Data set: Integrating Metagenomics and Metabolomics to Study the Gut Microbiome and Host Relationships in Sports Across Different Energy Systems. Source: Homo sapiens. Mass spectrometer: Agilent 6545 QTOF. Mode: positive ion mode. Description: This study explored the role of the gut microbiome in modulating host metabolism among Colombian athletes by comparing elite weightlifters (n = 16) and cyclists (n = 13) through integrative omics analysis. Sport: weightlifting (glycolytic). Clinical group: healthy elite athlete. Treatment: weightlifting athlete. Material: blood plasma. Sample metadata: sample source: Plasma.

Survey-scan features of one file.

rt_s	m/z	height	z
853	839.634	1.5e3	-
853	122.054	1.4e3	-
853	872.536	1.3e3	-
854	614.485	3.9e3	1
854	352.339	3.5e3	-
854	352.358	2.1e3	-
855	400.249	5.3e3	-
855	116.972	3.9e3	-
855	531.368	2.6e3	-
855	557.381	1.9e3	-
855	132.102	1.9e3	-
855	98.972	1.9e3	-
855	861.501	1.8e3	-
855	627.535	1.2e3	-
855	361.366	1.2e3	-
856	77.941	4.9e3	-
856	314.271	3.2e3	-
856	807.631	2.0e3	-
856	755.577	1.9e3	-
856	272.222	1.8e3	-
856	530.368	1.8e3	-
856	309.204	1.8e3	-
856	327.201	1.4e3	-
857	570.458	5.2e3	1
857	478.330	4.3e3	-
857	730.593	3.5e3	-
857	263.238	2.2e3	-
857	235.206	2.1e3	-
857	886.520	2.0e3	-
857	383.205	1.9e3	-
857	922.453	1.5e3	-
857	222.113	1.3e3	-
858	387.311	5.8e3	-
858	403.358	5.3e3	-
858	509.382	4.7e3	1
858	920.454	3.1e3	-
858	313.275	2.6e3	-
858	848.592	2.3e3	-
858	338.377	1.6e3	-
858	896.450	1.5e3	-
858	888.492	1.3e3	-
859	326.306	4.2e3	-
859	475.379	2.5e3	-
859	502.328	1.7e3	-
859	868.519	1.4e3	-
859	972.467	1.4e3	-
859	952.484	1.3e3	-
859	925.487	1.2e3	-
860	526.432	5.3e3	1
860	349.296	1.7e3	-
861	482.405	4.5e3	-
861	435.346	2.3e3	-
861	428.336	2.2e3	-
861	353.325	1.8e3	-
861	399.251	1.6e3	-
861	599.503	1.5e3	-
861	887.508	1.5e3	-
861	850.563	1.4e3	-
861	486.345	1.4e3	-
861	983.257	1.3e3	-
861	283.175	1.2e3	-
862	450.320	3.5e3	-
862	746.569	2.9e3	-
862	562.423	2.6e3	-
862	475.341	2.6e3	-
862	555.366	2.1e3	-
862	865.527	1.4e3	-
862	891.503	1.4e3	-
862	726.558	1.2e3	-
863	807.634	2.5e3	-
863	559.472	1.2e3	-
864	337.202	5.5e3	-
864	438.378	3.2e3	-
864	147.080	2.5e3	-
864	568.479	1.5e3	-
864	832.636	1.5e3	-
864	831.634	1.4e3	-
864	764.598	1.3e3	-
864	928.484	1.1e3	-
865	449.363	4.9e3	-
865	773.622	2.7e3	-
865	728.587	2.1e3	-
865	505.349	2.1e3	-
865	771.513	1.6e3	-
865	800.576	1.2e3	-
865	485.320	1.1e3	-
866	489.356	7.4e3	1
866	467.374	5.8e3	1
866	195.122	2.6e3	-
866	431.353	2.6e3	-
866	781.618	2.5e3	-
866	834.650	2.0e3	-
866	617.473	1.9e3	-
866	569.432	1.6e3	-
866	896.461	1.5e3	-
866	878.488	1.5e3	-
866	141.114	1.4e3	-
866	445.368	1.3e3	-
867	420.215	6.9e3	-
867	296.128	2.8e3	-
